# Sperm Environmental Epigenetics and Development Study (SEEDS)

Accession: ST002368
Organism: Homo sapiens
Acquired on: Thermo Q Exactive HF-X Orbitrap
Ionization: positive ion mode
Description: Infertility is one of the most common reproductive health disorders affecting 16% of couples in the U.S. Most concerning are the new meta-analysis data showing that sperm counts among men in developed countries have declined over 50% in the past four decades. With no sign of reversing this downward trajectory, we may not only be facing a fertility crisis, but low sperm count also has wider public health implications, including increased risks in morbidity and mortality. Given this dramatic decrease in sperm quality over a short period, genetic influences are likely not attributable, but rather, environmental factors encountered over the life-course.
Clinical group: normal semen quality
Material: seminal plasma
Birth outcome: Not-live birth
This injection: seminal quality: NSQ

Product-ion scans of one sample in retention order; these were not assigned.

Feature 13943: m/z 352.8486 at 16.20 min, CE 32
{"peakList": {"254.9576": 10000, "121.0243": 9761, "119.8799": 8894}}

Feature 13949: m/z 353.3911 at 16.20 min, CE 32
{"peakList": {"72.2596": 10000}}

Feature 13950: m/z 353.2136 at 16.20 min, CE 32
{"peakList": {"224.6132": 10000}}

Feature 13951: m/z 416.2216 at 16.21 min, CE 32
{"peakList": {"384.1991": 773, "370.2323": 2030, "332.2212": 1113, "328.1801": 791, "314.2082": 10000, "313.2041": 2500, "310.1679": 645, "308.1454": 696, "296.1978": 4578, "295.1935": 1282, "242.0599": 574, "177.9686": 776, "165.9703": 471, "151.9774": 611, "144.9589": 494, "133.9663": 681, "129.9706": 1064, "128.9630": 1281, "118.9431": 461, "115.9556": 707, "113.9766": 1090, "105.9349": 657, "102.9479": 779, "90.9479": 1597, "89.9403": 609, "72.9371": 1968, "71.9291": 1198, "55.9346": 2322}}

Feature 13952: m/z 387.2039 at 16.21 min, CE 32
{"peakList": {"373.2531": 2773, "331.1755": 3975, "247.0470": 3616, "233.0347": 4031, "231.0141": 3203, "209.0836": 10000, "205.0008": 2124, "203.0206": 5444, "201.0419": 2664, "195.0693": 3320, "191.0186": 3164, "189.0055": 9111, "187.0265": 5312, "185.0104": 2786, "181.0527": 5986, "177.0057": 2930, "174.9899": 5488, "173.0114": 8247, "170.9945": 4304, "167.0375": 2405, "158.9953": 4109, "157.0154": 2693, "148.9731": 3943, "145.0160": 4060, "143.0001": 2656, "131.0007": 5439, "116.9845": 3682, "80.9474": 2710}}

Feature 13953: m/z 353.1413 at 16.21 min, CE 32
{"peakList": {"353.2662": 10000, "353.0628": 57}}

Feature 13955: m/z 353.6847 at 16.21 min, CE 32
{"peakList": {"302.8185": 10000, "165.8944": 5848, "58.8949": 5619}}

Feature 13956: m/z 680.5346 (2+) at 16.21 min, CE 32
{"peakList": {"298.3106": 10000, "102.0915": 726}}

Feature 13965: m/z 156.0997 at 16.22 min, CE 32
{"peakList": {"156.1037": 1220, "142.9397": 8394, "142.0243": 672, "141.9404": 1288, "140.9237": 662, "128.0682": 1312, "127.0595": 469, "127.0350": 463, "124.9293": 10000, "123.9303": 1976, "122.9580": 476, "122.9135": 1375, "115.0149": 1168, "110.9565": 837, "110.9141": 1331, "110.0707": 523, "109.9636": 1056, "108.9413": 650, "107.9448": 814, "106.9642": 1949, "104.9483": 4077, "93.9455": 468, "92.9029": 6846, "91.9399": 448, "91.9035": 2891, "90.9032": 596, "75.9358": 999, "59.9405": 638}}

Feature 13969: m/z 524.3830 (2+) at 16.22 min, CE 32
{"peakList": {"506.3614": 1036, "184.0735": 10000, "124.9994": 607, "104.1071": 6084, "86.0965": 883}}

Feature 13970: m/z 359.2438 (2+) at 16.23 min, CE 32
{"peakList": {"584.5563": 4908, "313.2049": 10000, "304.3700": 4080, "302.7944": 5751, "295.1960": 5423, "266.9845": 4580, "149.2012": 3652, "130.1404": 3454, "80.9482": 4709, "66.0468": 3590, "57.0702": 5147, "50.8948": 3686}}

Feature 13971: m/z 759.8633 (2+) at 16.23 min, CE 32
{"peakList": {"921.8388": 427, "920.8413": 977, "759.8688": 662, "757.8661": 2084, "612.8859": 609, "600.8904": 1127, "599.8925": 3442, "598.8911": 10000, "597.8934": 402, "596.8950": 850, "584.9050": 693, "556.8795": 350, "538.8671": 556, "453.9278": 1062, "440.9219": 663, "439.9152": 3052, "437.9242": 492, "435.9219": 1031, "423.8875": 564, "405.8748": 1052, "397.9043": 698, "377.8756": 445, "308.8055": 420, "307.8043": 427, "303.8052": 482, "302.7990": 378, "291.8042": 615, "184.0740": 1104}}

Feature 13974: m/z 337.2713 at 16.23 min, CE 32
{"peakList": {"322.9143": 1249, "320.9566": 1113, "308.9760": 6053, "308.8969": 985, "290.9637": 5784, "272.9515": 1432, "258.8611": 1641, "248.8774": 1300, "242.9057": 1718, "234.8993": 1573, "230.8691": 1269, "221.8853": 728, "220.8837": 7048, "219.8726": 1989, "218.8680": 10000, "217.8597": 829, "217.0604": 675, "216.8885": 969, "208.8839": 1486, "203.8778": 1399, "202.8735": 7198, "201.8638": 1717, "190.8735": 887, "99.0626": 1359, "84.9375": 781, "81.0695": 702, "80.9478": 1509, "67.9349": 1529}}

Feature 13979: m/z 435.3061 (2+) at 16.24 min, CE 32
{"peakList": {"668.5236": 326, "426.8022": 1881, "426.3023": 1680, "425.8018": 3079, "389.2009": 980, "314.2777": 532, "313.2725": 1763, "265.2732": 532, "264.2679": 2742, "259.0033": 313, "258.0026": 308, "256.0020": 1055, "235.0267": 366, "196.9758": 1881, "195.9788": 449, "185.0758": 342, "184.0735": 10000, "181.0513": 408, "168.9802": 511, "167.0379": 315, "152.9860": 528, "125.0003": 539, "104.1081": 398, "95.0858": 420, "86.0964": 1357, "83.0850": 360, "81.0696": 319, "80.9482": 323}}

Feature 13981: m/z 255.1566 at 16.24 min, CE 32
{"peakList": {"252.0854": 1024, "241.9897": 1089, "241.0424": 5511, "227.0233": 3011, "225.0405": 1649, "222.9958": 2101, "213.0101": 2352, "209.0159": 1755, "208.9772": 1277, "196.9586": 3248, "186.9360": 1860, "168.9257": 1148, "166.9455": 984, "164.9915": 1123, "138.9072": 1245, "98.9845": 1197, "87.0811": 1623, "84.9599": 3875, "80.9478": 10000, "76.9336": 1310}}

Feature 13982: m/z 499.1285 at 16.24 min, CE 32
{"peakList": {"499.1283": 10000, "80.9477": 85}}

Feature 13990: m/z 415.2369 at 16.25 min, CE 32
{"peakList": {"369.2281": 1249, "331.2188": 1151, "313.2046": 10000, "295.1918": 5244, "216.0905": 1042, "80.9486": 1069}}

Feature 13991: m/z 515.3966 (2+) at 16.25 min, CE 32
{"peakList": {"517.3713": 4517, "184.0697": 5128, "149.0921": 4010, "104.1077": 10000, "80.9470": 4785}}

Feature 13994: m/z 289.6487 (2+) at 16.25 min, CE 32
{"peakList": {"357.2110": 799, "330.0449": 1878, "312.0304": 2707, "289.6504": 1569, "271.2838": 2335, "256.0038": 5703, "252.9560": 1165, "240.0979": 1218, "237.9912": 902, "232.1075": 2233, "196.9277": 847, "184.0737": 1024, "156.5186": 1426, "149.5491": 968, "107.0899": 3506, "106.0864": 10000, "104.1064": 1511, "95.0851": 1028, "89.0788": 1708, "88.0758": 4490, "86.0956": 740, "85.1016": 2291, "83.0851": 752, "81.0697": 820, "72.3177": 925, "71.0856": 3014, "70.0651": 1111, "57.0702": 3940}}

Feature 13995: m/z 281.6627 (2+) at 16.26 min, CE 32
{"peakList": {"341.2372": 1121, "323.2279": 667, "299.1892": 987, "299.0639": 718, "296.0572": 814, "281.6626": 6470, "273.1611": 805, "272.6569": 2074, "250.1780": 4102, "240.0995": 892, "213.9559": 640, "184.0738": 2803, "164.5460": 1122, "157.5376": 8281, "149.0350": 696, "148.5323": 10000, "129.5246": 2742, "120.5195": 1079, "112.9914": 1755, "104.1069": 1807, "97.1015": 703, "95.0858": 1057, "86.0964": 739, "83.0855": 746, "71.0857": 614, "69.0701": 605, "57.0702": 782, "56.9650": 640}}

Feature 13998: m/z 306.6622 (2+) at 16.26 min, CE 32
{"peakList": {"333.0386": 3530, "332.0402": 2385, "330.0374": 2703, "315.0281": 6255, "314.0301": 8711, "312.0284": 2849, "309.9765": 1980, "290.1488": 3916, "259.0020": 4199, "256.0166": 6782, "240.0998": 10000, "221.8824": 3384, "220.8825": 3696, "219.8697": 2576, "218.8670": 2134, "203.8732": 3181, "202.8718": 2480, "186.0316": 3411, "184.0733": 2874, "109.1013": 2896, "104.1070": 4028, "97.1012": 2585, "95.0858": 5366, "85.1011": 4121, "83.0857": 2025, "81.0700": 2732, "71.0857": 5708, "57.0702": 5615}}

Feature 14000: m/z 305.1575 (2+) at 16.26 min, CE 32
{"peakList": {"330.0406": 1344, "312.0291": 1654, "308.9735": 1725, "305.1590": 10000, "290.9633": 1809, "289.6482": 2083, "280.6419": 544, "256.0032": 2512, "252.9567": 630, "242.9052": 744, "240.0996": 871, "234.8988": 659, "220.8842": 3516, "219.8756": 925, "218.8681": 3257, "203.8796": 825, "202.8733": 2905, "201.8659": 941, "156.5189": 673, "156.0204": 603, "149.5491": 828, "109.1015": 525, "104.1075": 914, "95.0856": 918, "85.1013": 615, "71.0857": 815, "67.9350": 814, "57.0702": 882}}

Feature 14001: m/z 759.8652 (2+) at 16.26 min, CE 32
{"peakList": {"921.8319": 474, "920.8376": 1012, "918.8348": 435, "759.8586": 690, "757.8674": 2151, "612.8942": 595, "600.8978": 793, "599.8932": 3037, "598.8916": 10000, "597.9015": 850, "596.8963": 1891, "584.8987": 930, "556.8773": 461, "538.8666": 512, "453.9305": 948, "440.9201": 659, "439.9163": 3223, "437.9229": 573, "435.9205": 1048, "423.8871": 428, "405.8735": 1217, "397.9102": 548, "331.8022": 465, "308.8065": 424, "307.8051": 504, "303.8040": 540, "291.8039": 754, "184.0732": 962}}

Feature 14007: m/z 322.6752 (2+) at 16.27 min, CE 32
{"peakList": {"332.0430": 2461, "315.0258": 1689, "314.0292": 9043, "312.0166": 1267, "308.9351": 10000, "291.1476": 1511, "290.9245": 2291, "290.6491": 1445, "290.1496": 1151, "256.0246": 5010, "248.8787": 1198, "240.0996": 5288, "224.8777": 1353, "220.8823": 1395, "218.8692": 1539, "208.8839": 8579, "206.8687": 2708, "190.8729": 4619, "188.8578": 1188, "109.1011": 1509, "104.1068": 1257, "95.0860": 2218, "85.1011": 1893, "84.9372": 1422, "81.0696": 1416, "72.9371": 2479, "71.0859": 2352, "57.0702": 2668}}

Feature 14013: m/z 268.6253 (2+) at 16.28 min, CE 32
{"peakList": {"479.2568": 905, "327.2560": 811, "226.9411": 2185, "222.9530": 2047, "214.9108": 927, "213.9559": 10000, "212.9594": 1799, "211.9609": 1827, "200.8974": 996, "199.1468": 767, "198.8800": 740, "195.9451": 2467, "194.9908": 880, "194.9491": 842, "193.9498": 1129, "182.8842": 866, "109.1013": 1794, "108.9591": 1951, "106.9442": 878, "97.1013": 1129, "95.0849": 2194, "85.1014": 992, "81.0694": 1373, "71.0854": 2307, "67.0545": 1089, "57.0700": 2474, "56.2756": 698}}

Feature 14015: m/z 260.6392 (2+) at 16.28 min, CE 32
{"peakList": {"477.2274": 10000, "459.2273": 2276, "255.6410": 1275, "247.0495": 3122, "246.9523": 1920, "246.0531": 3305, "232.9574": 1234, "231.9694": 1448, "228.9410": 2864, "220.8814": 4408, "219.8754": 6089, "216.0408": 3010, "213.9591": 3581, "210.9684": 3406, "202.8706": 2112, "201.8668": 3818, "192.9568": 2143, "168.9254": 2504, "154.9420": 2893, "136.9313": 6610, "102.9483": 1501, "100.1122": 1416, "84.9380": 1244, "83.9296": 1237, "67.9351": 1496, "65.2855": 1324, "65.2792": 1913, "51.9405": 1309}}

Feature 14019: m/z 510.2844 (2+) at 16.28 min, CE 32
{"peakList": {"896.4507": 881, "630.1816": 502, "616.2009": 425, "539.2455": 2391, "538.2436": 5615, "537.2463": 1028, "536.2393": 813, "482.3255": 811, "478.2292": 673, "464.3071": 804, "449.2553": 469, "362.9349": 947, "351.9509": 526, "342.3089": 1855, "341.3057": 8647, "310.3086": 569, "306.9063": 903, "272.9824": 1892, "271.9830": 10000, "269.9799": 1923, "253.9716": 464, "250.8785": 482, "228.9381": 466, "216.9557": 1786, "215.9571": 4194, "213.9474": 2245, "95.0860": 429, "71.0855": 502}}

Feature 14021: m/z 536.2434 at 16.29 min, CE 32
{"peakList": {"536.2396": 2520, "493.2053": 329, "480.2178": 311, "269.9826": 7329, "251.9715": 803, "226.9399": 933, "213.9564": 10000, "211.9404": 450, "195.9462": 3025}}

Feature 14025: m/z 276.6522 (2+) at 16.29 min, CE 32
{"peakList": {"491.2452": 824, "478.2316": 1984, "477.2306": 10000, "459.2185": 2006, "262.8963": 807, "260.6393": 900, "236.8789": 1183, "235.1699": 5818, "226.8952": 959, "224.8777": 1372, "220.8808": 1154, "219.9508": 1611, "218.8680": 1143, "210.9679": 2161, "208.8842": 5911, "207.8796": 986, "206.8689": 1613, "192.9572": 1493, "191.8810": 1063, "190.8733": 1764, "187.0956": 1283, "179.1092": 803, "172.9546": 796, "154.9422": 2222, "147.9901": 2582, "136.9315": 3404, "84.9375": 921, "72.9371": 2597}}

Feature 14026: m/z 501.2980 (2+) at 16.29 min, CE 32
{"peakList": {"879.4749": 4306, "477.2325": 5406, "469.2457": 2881, "455.8944": 3612, "373.2116": 8280, "353.3973": 3106, "290.9374": 3179, "107.0186": 2722, "100.9199": 3275, "80.9475": 10000}}

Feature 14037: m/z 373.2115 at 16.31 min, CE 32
{"peakList": {"373.2084": 10000, "293.1400": 106, "284.2692": 592, "283.2634": 1925, "80.9477": 251}}

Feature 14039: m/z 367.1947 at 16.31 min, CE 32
{"peakList": {"349.1486": 3805, "338.9249": 8144, "229.0157": 3750, "220.8657": 3728, "191.0383": 3819, "133.9096": 3450, "121.1012": 3144, "97.0994": 3064, "95.0842": 3227, "89.9742": 2678, "83.0852": 2919, "71.9516": 3274, "56.9648": 10000}}

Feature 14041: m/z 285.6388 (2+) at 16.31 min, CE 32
{"peakList": {"540.6743": 2629, "272.9819": 5316, "271.9878": 4080, "269.9771": 2460, "268.2645": 10000, "241.8938": 2543, "228.8907": 3085, "218.8921": 3304, "217.8995": 2818, "216.9542": 5333, "216.8893": 6836, "215.9559": 3550, "214.9124": 3360, "213.9492": 5198, "200.8961": 3586, "199.8901": 7357, "198.8830": 4838, "197.1189": 3540, "123.1186": 3698, "109.1010": 2386, "99.0441": 8899, "95.0853": 6490, "85.1010": 4031, "83.0852": 2815, "81.0700": 4733, "80.9476": 3748, "71.0852": 3057, "57.0701": 3711}}

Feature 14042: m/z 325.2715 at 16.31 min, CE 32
{"peakList": {"325.2732": 10000, "314.9657": 623, "309.9771": 183, "308.9732": 1001, "297.9533": 253, "296.9512": 1092, "291.9618": 143, "290.9631": 911, "278.9435": 487, "272.9559": 212, "242.9060": 197, "234.9023": 180, "230.8739": 191, "221.8838": 268, "220.8840": 1248, "219.8760": 322, "218.8680": 806, "216.8927": 140, "203.8778": 441, "202.8735": 1361, "201.8655": 190, "200.8624": 115, "145.9665": 124, "102.9482": 178, "84.9377": 327, "80.9479": 649, "67.9351": 202, "51.9404": 146}}

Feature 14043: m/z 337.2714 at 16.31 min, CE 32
{"peakList": {"335.1628": 2067, "322.9127": 1109, "308.9781": 5997, "308.9029": 2324, "290.9651": 5794, "272.9539": 1687, "258.8658": 1492, "242.9053": 2003, "234.9020": 1483, "230.8680": 1688, "221.8850": 1192, "220.8847": 8151, "219.8741": 2444, "218.8675": 10000, "216.8857": 889, "208.8831": 1846, "203.8759": 1462, "202.8733": 7122, "201.8670": 1667, "190.8722": 1313, "189.0058": 1994, "185.0107": 1170, "174.9915": 1049, "170.9963": 1164, "167.0378": 875, "80.9477": 1284, "67.9351": 1647, "51.9406": 1042}}

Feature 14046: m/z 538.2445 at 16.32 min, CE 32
{"peakList": {"350.2082": 1298, "349.2108": 2064, "271.9832": 10000, "269.9647": 1136, "215.9554": 5342, "213.9411": 3162, "185.9456": 974, "82.9440": 916, "80.9477": 2488, "69.0366": 725}}

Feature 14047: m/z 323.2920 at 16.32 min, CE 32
{"peakList": {"309.9387": 870, "308.9346": 7529, "290.9254": 1365, "252.8738": 1103, "248.8786": 1200, "236.8788": 947, "234.8634": 863, "226.8948": 1019, "224.8782": 1813, "222.8996": 1064, "220.8815": 1581, "218.8659": 2140, "209.8877": 1281, "208.8836": 10000, "207.8751": 1032, "206.8677": 2739, "204.8876": 671, "202.8741": 816, "191.8773": 1603, "190.8734": 4529, "188.8582": 838, "144.9964": 939, "118.9435": 667, "102.9488": 1360, "84.9376": 2216, "80.9479": 677, "72.9372": 2710, "55.9347": 674}}

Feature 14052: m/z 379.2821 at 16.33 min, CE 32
{"peakList": {"379.2817": 10000, "94.8134": 128}}

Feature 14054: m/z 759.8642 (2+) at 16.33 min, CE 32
{"peakList": {"921.8184": 368, "920.8400": 910, "757.8643": 2064, "612.8918": 671, "600.8945": 866, "599.8926": 3286, "598.8913": 10000, "597.9052": 927, "596.8986": 1710, "584.9034": 773, "556.8807": 445, "538.8689": 651, "512.8480": 391, "453.9264": 1176, "440.9154": 647, "439.9152": 3159, "437.9240": 612, "435.9222": 1068, "423.8869": 470, "405.8745": 1093, "397.9073": 574, "377.8799": 592, "331.8030": 511, "308.8092": 365, "307.8010": 577, "303.8072": 464, "291.8026": 664, "184.0734": 1292}}

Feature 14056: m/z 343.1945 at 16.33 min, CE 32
{"peakList": {"343.1955": 10000, "329.1810": 122, "294.9590": 160, "284.2711": 132, "283.2605": 287, "276.9469": 125, "240.2327": 213, "194.9982": 99, "157.0148": 103, "139.0049": 122, "81.0697": 101, "80.9475": 140, "71.9517": 207, "56.9648": 380}}

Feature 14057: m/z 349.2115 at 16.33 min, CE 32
{"peakList": {"320.9536": 4234, "313.1611": 1320, "302.9447": 3003, "272.9813": 10000, "272.9215": 1266, "218.8895": 2391, "216.8729": 3327, "202.9654": 1264, "200.8775": 3011, "199.8712": 1171, "196.9763": 1432, "139.0152": 1804, "116.0662": 1238}}

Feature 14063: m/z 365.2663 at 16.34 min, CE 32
{"peakList": {"337.9289": 1270, "336.9318": 10000, "334.1657": 1486, "333.1608": 1292, "319.9218": 524, "318.9244": 1437, "230.8701": 444, "220.8845": 2157, "219.8715": 1073, "218.9110": 508, "218.8680": 4680, "203.8790": 609, "202.8721": 2683, "200.8577": 629, "138.0548": 359, "85.9194": 304, "80.9481": 692}}

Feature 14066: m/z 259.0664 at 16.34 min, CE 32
{"peakList": {"245.0504": 9697, "231.0351": 408, "227.0465": 1147, "220.8822": 550, "219.8749": 870, "218.8684": 1322, "215.0871": 524, "215.0402": 10000, "213.0274": 370, "203.8784": 363, "201.8669": 437, "201.0242": 641, "197.0289": 1631, "185.0298": 2571, "183.0137": 449, "167.0204": 1326, "132.9577": 317, "82.9448": 1140, "80.9480": 1099, "67.9348": 371}}

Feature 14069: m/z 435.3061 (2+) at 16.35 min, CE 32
{"peakList": {"668.5199": 430, "426.8006": 2279, "426.2988": 980, "425.8030": 3313, "265.2702": 648, "264.2692": 2737, "259.0026": 531, "256.0054": 1024, "195.0675": 345, "185.0756": 324, "184.0735": 10000, "125.0000": 375, "86.0964": 1373, "81.0702": 301, "80.9473": 373}}

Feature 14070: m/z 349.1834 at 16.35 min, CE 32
{"peakList": {"349.1823": 10000, "320.9517": 416, "302.9407": 366, "272.9806": 952, "218.8864": 239, "216.8711": 202, "200.8781": 287, "139.0134": 167, "80.9478": 142}}

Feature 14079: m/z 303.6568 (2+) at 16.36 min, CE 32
{"peakList": {"368.2102": 1490, "366.2130": 934, "315.0271": 1008, "314.0298": 1963, "295.1516": 879, "275.8528": 703, "259.0008": 726, "256.0236": 1460, "241.1011": 736, "240.0997": 10000, "218.8879": 956, "216.8747": 679, "200.8807": 845, "189.0052": 749, "184.0736": 3447, "181.0250": 1043, "125.0006": 1354, "109.1017": 810, "104.1072": 2423, "97.1011": 706, "95.0858": 1190, "86.0966": 2319, "83.0852": 897, "81.0699": 950, "69.0699": 1168, "67.0544": 684, "57.0700": 690, "55.0546": 662}}

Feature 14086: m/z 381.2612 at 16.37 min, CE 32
{"peakList": {"250.1475": 8254, "123.0675": 9479, "80.9474": 10000, "53.9202": 9159}}

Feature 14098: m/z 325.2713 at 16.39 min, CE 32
{"peakList": {"325.2724": 10000, "315.9677": 128, "314.9636": 521, "309.9765": 106, "308.9713": 748, "297.9516": 121, "296.9537": 1041, "291.9634": 104, "290.9636": 543, "278.9403": 345, "272.9538": 148, "260.9329": 123, "242.9046": 188, "230.8738": 122, "221.8828": 113, "220.8837": 1047, "219.8745": 226, "218.8684": 780, "216.8929": 180, "203.8768": 218, "202.8732": 1118, "201.8640": 182, "95.0865": 117, "84.9378": 186, "83.9302": 108, "80.9481": 358, "67.9348": 251, "51.9403": 122}}

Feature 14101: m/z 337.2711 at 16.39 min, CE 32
{"peakList": {"337.2700": 10000, "335.1647": 5457, "333.1469": 927, "322.9222": 1491, "308.9794": 4317, "308.8976": 998, "291.9641": 1048, "290.9660": 4852, "258.8629": 1584, "242.9036": 1310, "234.8998": 1038, "230.8703": 1032, "220.8839": 6158, "219.8729": 2022, "218.8677": 6667, "208.8838": 1563, "203.8788": 925, "203.0226": 1263, "202.8732": 5096, "201.8657": 1584, "190.8728": 1246, "189.0055": 1837, "185.0109": 974, "170.9971": 859, "80.9477": 875, "72.9371": 881, "67.9352": 1253, "51.9404": 903}}

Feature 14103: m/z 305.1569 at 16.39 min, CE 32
{"peakList": {"305.1591": 10000, "290.9632": 1154, "276.8522": 188, "272.9528": 177, "242.9047": 594, "240.0999": 251, "236.8806": 145, "234.9008": 748, "232.8839": 299, "230.8679": 271, "221.8848": 393, "220.9339": 197, "220.8843": 4370, "219.8758": 1329, "218.8685": 3564, "217.8625": 259, "216.8912": 460, "204.8816": 138, "203.8797": 959, "202.8736": 2834, "201.8659": 1218, "185.8700": 137, "184.8633": 137, "102.9478": 276, "96.9376": 147, "84.9376": 355, "67.9352": 993, "51.9403": 642}}

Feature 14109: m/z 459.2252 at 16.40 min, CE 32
{"peakList": {"413.2173": 10000, "355.2935": 2340, "245.0336": 4641, "150.9894": 2825, "80.9478": 5307, "51.9786": 2224}}
